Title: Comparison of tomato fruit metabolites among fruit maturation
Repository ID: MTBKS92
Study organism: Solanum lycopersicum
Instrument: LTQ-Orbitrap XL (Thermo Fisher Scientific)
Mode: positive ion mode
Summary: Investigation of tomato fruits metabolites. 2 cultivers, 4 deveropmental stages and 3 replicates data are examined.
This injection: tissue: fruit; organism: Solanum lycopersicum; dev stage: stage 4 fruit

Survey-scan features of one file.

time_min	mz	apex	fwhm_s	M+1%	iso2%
14.55	160.097	7.1e4	8	-	-
14.55	184.097	6.2e4	8	-	-
14.55	110.060	6.0e4	89	-	-
14.55	185.081	5.7e4	135	-	-
14.55	116.071	5.0e4	11	-	-
14.55	104.071	4.7e4	8	-	-
14.55	192.055	4.7e4	8	-	-
14.55	235.174	4.4e4	70	-	-
14.55	226.107	4.4e4	11	-	-
14.55	196.060	4.4e4	12	-	-
14.55	245.041	4.0e4	95	-	-
14.55	251.175	3.9e4	6	-	-
14.58	146.081	1.5e5	11	-	-
14.58	200.044	1.3e5	11	-	-
14.58	273.076	9.9e4	11	-	-
14.58	246.134	8.9e4	11	-	-
14.58	290.076	8.2e4	11	-	-
14.58	238.107	7.1e4	57	-	-
14.58	197.117	6.8e4	89	-	-
14.58	265.023	6.0e4	144	-	-
14.58	393.175	5.9e4	12	-	-
14.58	159.025	5.8e4	11	-	-
14.58	158.081	4.6e4	12	-	-
14.58	190.107	4.2e4	8	-	-
14.60	1020.319	2.0e5	11	50	-
14.60	629.257	1.3e5	13	31	-
14.60	490.228	8.7e4	11	-	-
14.60	702.297	7.5e4	13	29	-
14.60	231.086	6.2e4	109	-	-
14.60	589.249	5.7e4	9	-	-
14.63	303.086	7.7e4	11	-	-
14.63	542.244	5.8e4	13	-	-
14.63	476.306	5.7e4	14	-	-
14.63	247.133	4.5e4	12	-	-
14.65	364.197	2.3e5	13	17	-
14.65	465.139	1.4e5	13	22	-
14.65	643.272	9.2e4	11	30	-
14.65	473.202	8.6e4	13	22	-
14.65	167.107	8.4e4	19	-	-
14.65	347.170	6.0e4	13	-	-
14.68	185.117	1.0e5	14	-	-
14.68	479.202	7.2e4	8	-	-
14.68	597.181	7.0e4	11	-	-
14.68	742.213	5.8e4	11	-	-
14.73	630.203	6.7e4	13	34	-
14.76	172.097	5.7e4	8	-	-
14.78	204.105	2.7e5	16	12	-
14.81	700.281	9.8e4	10	30	-
14.81	492.244	9.4e4	16	28	-
14.81	354.176	7.0e4	19	-	-
14.81	474.233	6.1e4	11	-	-
14.81	493.218	4.6e4	8	-	-
14.87	626.229	5.1e4	10	-	-
14.87	858.267	4.4e4	19	-	-
14.89	475.217	3.9e4	17	-	-
14.92	841.240	1.2e5	14	39	-
14.92	482.259	6.1e4	14	-	-
14.92	447.222	4.1e4	10	-	-
14.95	679.187	1.4e5	11	30	-
14.95	728.297	1.2e5	22	36	-
14.95	192.055	5.5e4	29	-	-
14.95	225.035	5.2e4	138	-	-
14.97	325.113	2.3e5	10	-	-
14.97	273.076	1.1e5	8	-	-
14.97	248.113	8.2e4	10	-	-
14.97	251.034	6.9e4	138	-	-
14.97	150.020	6.5e4	56	-	-
14.97	172.097	6.1e4	10	-	-
14.97	405.098	5.9e4	11	-	-
14.97	279.988	5.5e4	138	-	-
14.97	169.050	5.1e4	10	-	-
14.97	367.081	4.4e4	10	-	-
14.97	202.107	3.9e4	11	-	-
15.00	246.134	9.1e4	10	-	-
15.00	420.223	8.7e4	42	-	-
15.00	136.062	7.3e4	13	-	-
15.00	195.085	5.5e4	10	-	-
15.00	327.470	5.3e4	11	-	-
15.00	268.104	4.8e4	22	-	-
15.02	657.252	1.6e5	10	31	-
15.02	394.207	7.9e4	13	-	-
15.02	550.213	6.8e4	15	-	-
15.05	215.128	8.1e4	15	-	-
15.05	422.238	4.8e4	15	-	-
15.11	859.214	2.1e5	10	49	10
15.11	276.126	1.6e5	12	13	-
15.11	435.129	5.1e4	13	-	-
15.14	700.281	6.7e4	12	-	-
15.14	258.170	5.3e4	42	-	-
15.16	773.214	8.7e4	12	33	-
15.19	273.076	9.6e4	8	-	-
15.19	495.184	7.9e4	10	-	-
15.19	437.181	6.3e4	11	-	-
15.19	172.097	6.1e4	10	-	-
15.22	225.148	2.8e5	13	21	-
15.22	455.191	2.8e5	10	19	-
15.22	448.181	1.6e5	13	16	-
15.22	207.138	1.1e5	13	-	-
15.22	415.160	7.4e4	11	-	-
15.22	518.259	7.2e4	10	-	-
15.22	199.161	5.5e4	23	-	-
15.22	327.478	5.4e4	13	-	-
15.22	249.061	5.0e4	16	-	-
15.24	905.256	7.5e4	10	32	-
15.27	430.255	5.7e4	10	-	-
15.30	199.096	1.7e5	15	16	-
15.30	228.159	4.5e4	11	-	-
15.32	378.176	3.4e5	13	18	-
15.32	361.149	3.1e5	13	15	-
15.32	595.166	1.6e5	11	41	-
15.32	478.192	6.9e4	13	-	-
15.32	181.086	6.7e4	16	-	-
15.32	414.233	5.2e4	11	-	-
15.32	304.248	5.1e4	13	-	-
15.32	343.139	4.7e4	8	-	-
15.32	483.243	4.1e4	10	-	-
15.35	214.180	1.0e5	11	-	-
15.35	132.004	4.7e4	39	-	-
15.38	438.215	1.1e5	11	22	-
15.38	245.092	6.2e4	14	-	-
15.38	434.238	4.4e4	18	-	-
15.40	212.164	1.8e5	13	13	-
15.40	273.087	1.7e5	14	14	-
15.40	308.124	1.0e5	13	-	-
15.40	275.233	4.0e4	8	-	-
15.43	167.013	6.6e4	18	-	-
15.43	764.291	6.5e4	11	-	-
15.43	125.986	6.4e4	21	-	-
15.49	630.277	1.5e5	13	24	-
15.51	514.286	5.2e4	15	-	-
15.51	171.138	4.5e4	23	-	-
15.54	195.088	3.4e5	112	-	-
15.54	189.149	9.2e4	15	-	-
15.54	435.129	8.4e4	15	21	-
15.54	153.127	6.7e4	16	-	-
15.54	730.292	6.5e4	11	32	-
15.54	333.191	4.9e4	11	-	-
15.54	628.245	4.1e4	10	-	-
15.54	466.301	4.1e4	13	-	-
15.57	368.228	1.4e5	15	16	-
15.57	455.191	9.8e4	13	-	-
15.57	207.138	9.5e4	13	-	-
15.57	760.302	6.1e4	10	32	-
15.57	351.201	4.1e4	16	-	-
15.59	282.021	1.2e5	58	-	-
15.59	615.192	1.1e5	11	24	-
15.59	857.418	4.8e4	10	-	-
15.62	132.102	1.9e5	18	-	-
15.62	161.044	1.2e5	53	-	-
15.62	327.477	4.3e4	13	-	-
15.65	581.186	9.0e4	11	23	-
15.65	118.086	7.6e4	18	-	-
15.65	414.233	5.4e4	10	-	-
15.68	652.281	7.8e4	13	33	-
15.68	520.333	5.7e4	10	-	-
15.68	392.228	4.4e4	45	-	-
15.70	347.170	2.2e5	11	23	-
15.70	185.117	2.0e5	11	-	-
15.70	167.107	1.5e5	15	-	-
15.70	329.159	1.3e5	15	-	-
15.70	223.118	1.0e5	13	-	-
15.70	367.081	5.1e4	15	-	-
15.70	642.149	4.5e4	8	-	-
15.70	131.053	4.5e4	15	-	-
15.70	169.050	4.2e4	127	-	-
15.73	121.101	6.4e4	16	-	-
15.73	165.055	5.0e4	131	-	-
15.73	159.029	4.5e4	18	-	-
15.76	598.270	2.2e5	13	24	-
15.76	612.250	2.0e5	13	26	-
15.76	209.154	1.2e5	13	-	-
15.78	378.176	1.0e5	13	-	-
15.78	430.171	4.5e4	8	-	-
15.78	754.341	4.1e4	8	-	-
15.81	394.095	3.4e5	11	18	-
15.81	552.301	4.7e4	10	-	-
15.81	327.460	4.2e4	26	-	-
15.84	265.023	5.7e4	81	-	-
15.87	412.181	5.4e4	10	-	-
15.87	104.071	4.0e4	30	-	-
15.89	216.123	1.9e5	13	-	-
15.89	385.092	1.7e5	13	15	-
15.89	290.076	8.5e4	13	-	-
15.89	495.234	6.7e4	10	-	-
15.89	122.537	4.6e4	26	-	-
15.89	228.087	4.4e4	31	-	-
15.89	158.081	4.1e4	18	-	-
15.92	414.045	1.2e5	32	-	-
15.92	200.044	1.2e5	11	-	-
15.92	289.092	1.0e5	38	-	-
15.92	170.081	8.7e4	29	-	-
15.92	268.202	6.4e4	13	-	-
15.92	113.023	5.9e4	108	-	-
15.92	462.197	5.9e4	11	-	-
15.92	208.030	4.3e4	8	-	-
15.94	245.138	1.4e5	13	-	-
15.94	424.218	1.3e5	13	19	-
15.94	642.277	1.1e5	10	30	-
15.94	130.526	8.3e4	85	-	-
15.94	125.023	6.5e4	64	-	-
15.94	523.217	4.4e4	11	-	-
15.94	458.275	4.4e4	24	-	-
15.97	128.042	1.4e5	118	-	-
15.97	540.244	1.1e5	10	25	-
15.97	261.171	9.6e4	14	-	-
15.97	395.191	8.9e4	13	-	-
15.97	150.020	8.6e4	56	-	-
15.97	251.034	8.0e4	56	-	-
15.97	412.218	7.1e4	13	-	-
15.97	377.181	6.3e4	11	-	-
15.97	219.102	6.2e4	13	-	-
15.97	205.071	6.0e4	38	-	-
15.97	208.097	5.0e4	106	-	-
15.97	237.112	4.9e4	11	-	-
15.97	199.162	4.8e4	10	-	-
15.97	694.234	4.6e4	10	-	-
15.97	327.477	4.5e4	11	-	-
16.00	773.213	4.0e4	8	-	-
16.03	319.139	8.4e4	13	-	-
16.03	231.050	5.2e4	14	-	-
16.03	661.176	4.6e4	13	-	-
16.08	623.315	1.4e5	10	65	-
16.08	380.191	9.0e4	11	-	-
16.08	772.448	7.1e4	10	-	-
16.08	413.217	6.8e4	11	-	-
16.08	348.274	3.9e4	10	-	-
16.11	581.186	1.5e5	11	26	-
16.11	434.202	7.0e4	14	-	-
16.11	201.112	5.4e4	19	-	-
16.11	430.243	4.0e4	14	-	-
16.13	360.108	1.1e5	11	-	-
16.13	435.129	1.1e5	11	-	-
16.13	537.124	4.7e4	6	-	-
16.13	654.297	4.4e4	11	-	-
16.16	841.240	2.3e5	18	44	12
16.16	160.097	6.7e4	11	-	-
16.16	168.066	6.0e4	83	-	-
16.16	279.988	5.4e4	64	-	-
16.16	187.060	5.2e4	55	-	-
16.16	192.055	4.8e4	14	-	-
16.16	327.483	4.2e4	14	-	-
16.16	445.086	4.0e4	50	-	-
16.16	138.512	3.9e4	32	-	-
16.18	194.081	3.6e5	38	-	-
16.18	143.034	3.5e5	138	-	-
16.18	166.086	2.0e5	21	-	-
16.18	212.092	2.0e5	21	-	-
16.18	115.039	1.9e5	120	-	-
16.18	126.055	1.7e5	76	-	-
16.18	102.055	1.7e5	109	-	-
16.18	218.081	1.6e5	136	-	-
16.18	237.087	1.6e5	21	-	-
16.18	206.081	1.4e5	38	-	-
16.18	129.055	1.4e5	122	-	-
16.18	253.071	1.2e5	135	-	-
16.18	201.076	1.1e5	139	-	-
16.18	182.081	1.1e5	73	-	-
16.18	224.092	9.3e4	35	-	-
16.18	152.071	7.5e4	59	-	-
16.18	255.106	7.1e4	19	-	-
16.18	238.107	6.7e4	56	-	-
16.18	214.107	6.6e4	83	-	-
16.18	272.113	6.4e4	11	-	-
16.18	172.097	6.3e4	11	-	-
16.18	405.098	6.1e4	11	-	-
16.18	151.039	6.1e4	40	-	-
16.18	217.071	6.1e4	136	-	-
16.18	184.097	6.0e4	16	-	-
16.18	153.055	5.6e4	19	-	-
16.18	162.076	5.4e4	11	-	-
16.18	638.265	5.1e4	9	-	-
16.18	211.060	4.9e4	30	-	-
16.18	188.092	4.9e4	11	-	-
16.18	164.071	4.8e4	39	-	-
16.18	142.086	4.2e4	42	-	-
16.18	190.107	3.9e4	19	-	-
16.18	237.095	3.9e4	31	-	-
16.21	180.066	1.3e5	75	-	-
16.21	206.045	7.7e4	53	-	-
16.21	192.066	7.5e4	82	-	-
16.21	280.995	6.2e4	86	-	-
16.21	819.415	5.7e4	32	-	-
16.21	213.076	5.4e4	80	-	-
16.24	109.028	1.1e5	75	-	-
16.24	290.076	9.9e4	11	-	-
16.24	191.039	5.8e4	17	-	-
16.24	199.164	5.7e4	31	-	-
16.26	550.177	2.0e5	11	26	-
16.26	432.186	9.3e4	14	24	-
16.26	196.097	4.9e4	68	-	-
16.26	492.244	4.2e4	13	-	-
16.29	201.149	1.0e5	13	-	-
16.29	363.201	7.6e4	11	-	-
16.32	380.228	1.4e5	13	-	-
16.32	408.259	9.3e4	13	-	-
16.34	495.244	6.5e4	14	-	-
16.34	589.239	5.5e4	10	-	-
16.37	738.282	1.7e5	11	34	-
16.37	246.134	7.1e4	63	-	-
16.37	178.086	6.1e4	73	-	-
16.37	235.184	6.0e4	16	-	-
16.37	493.134	4.4e4	10	-	-
16.37	256.082	4.0e4	93	-	-
16.40	566.244	5.6e4	11	-	-
16.40	352.175	4.3e4	11	-	-
16.43	265.143	3.0e5	14	-	-
16.43	380.191	6.5e4	14	-	-
16.43	378.025	4.9e4	30	-	-
16.43	661.176	4.2e4	10	-	-
16.45	770.432	3.3e5	10	40	-
16.45	638.320	1.8e5	10	64	-
16.45	1226.580	9.4e4	10	54	-
16.45	295.102	9.3e4	10	-	-
16.45	843.219	8.1e4	10	-	-
16.45	457.155	7.6e4	10	-	-
16.45	608.379	5.7e4	8	-	-
16.45	468.150	4.5e4	12	-	-
16.48	289.071	2.2e5	12	-	-
16.48	772.449	9.1e4	9	-	-
16.51	597.181	3.4e5	12	28	-
16.51	689.335	7.7e4	11	-	-
16.51	235.175	4.1e4	31	-	-
16.53	117.055	7.4e4	91	-	-
16.53	195.065	6.4e4	118	-	-
16.53	181.071	5.9e4	64	-	-
16.53	113.964	4.1e4	266	-	-
16.53	326.116	4.1e4	14	-	-
16.53	147.065	4.0e4	48	-	-
16.55	224.055	9.2e4	108	-	-
16.55	481.110	7.1e4	9	50	-
16.55	199.166	6.2e4	18	-	-
16.55	418.171	5.2e4	12	-	-
16.55	205.090	5.1e4	59	-	-
16.55	378.044	4.9e4	23	-	-
16.55	231.086	4.8e4	106	-	-
16.55	947.224	4.4e4	9	-	-
16.55	171.065	4.4e4	119	-	-
16.55	201.127	4.4e4	10	-	-
16.58	303.050	3.4e5	10	18	-
16.58	465.103	1.0e5	12	-	-
16.58	489.096	5.3e4	10	-	-
16.60	765.185	6.1e4	10	-	-
16.60	574.159	4.8e4	10	-	-
16.62	557.132	9.6e4	12	33	-
16.62	360.108	4.8e4	7	-	-
16.65	235.186	4.7e4	21	-	-
16.67	268.202	3.0e5	12	16	-
16.67	199.163	5.8e4	15	-	-
16.67	667.187	5.7e4	9	-	-
16.67	266.147	4.8e4	12	-	-
16.67	564.359	4.6e4	12	-	-
16.70	444.223	3.7e5	12	27	-
16.70	427.196	2.9e5	11	21	-
16.70	209.154	2.7e5	11	13	-
16.70	247.133	2.4e5	11	13	-
16.70	472.254	7.0e4	14	27	-
16.70	133.101	7.0e4	14	-	-
16.73	550.286	3.3e5	11	28	-
16.73	191.143	1.2e5	11	-	-
16.73	296.270	8.6e4	14	-	-
16.73	327.456	6.4e4	27	-	-
16.73	694.234	4.6e4	11	-	-
16.76	704.341	3.1e5	10	66	-
16.76	148.638	1.7e5	13	-	-
16.76	636.286	1.1e5	10	-	-
16.76	935.504	7.3e4	20	-	-
16.76	1390.649	4.6e4	10	64	-
16.76	788.297	4.5e4	16	-	-
16.81	598.271	8.5e4	17	36	-
16.81	235.176	6.0e4	15	-	-
16.83	348.186	2.1e5	10	37	-
16.83	181.050	4.9e4	132	-	-
16.86	302.233	1.0e5	18	-	-
16.86	327.462	7.8e4	12	-	-
16.86	566.775	6.3e4	10	100	-
16.86	659.325	4.2e4	10	-	-
16.86	189.735	3.9e4	68	-	-
16.88	386.727	8.9e4	10	49	-
16.88	716.812	8.6e4	10	60	-
16.88	726.816	5.7e4	9	89	-
16.88	636.322	5.1e4	11	-	-
16.88	634.281	4.6e4	7	-	-
16.88	378.185	4.4e4	10	-	-
16.88	664.764	4.3e4	11	-	-
16.88	488.197	4.2e4	10	79	-
16.88	577.867	4.0e4	24	-	-
16.90	614.802	3.1e5	10	57	-
16.90	625.792	2.2e5	13	63	-
16.90	467.754	1.7e5	9	42	-
16.90	452.749	1.7e5	10	47	-
16.90	934.501	1.6e5	20	-	-
16.90	548.780	1.4e5	10	61	-
16.90	619.208	1.4e5	10	28	-
16.90	487.166	1.4e5	10	-	-
16.90	259.081	1.2e5	12	-	-
16.90	136.511	1.1e5	10	-	-
16.90	241.071	9.7e4	16	-	-
16.90	540.244	9.4e4	15	-	-
16.90	1066.543	9.2e4	10	48	-
16.90	136.623	7.6e4	9	-	-
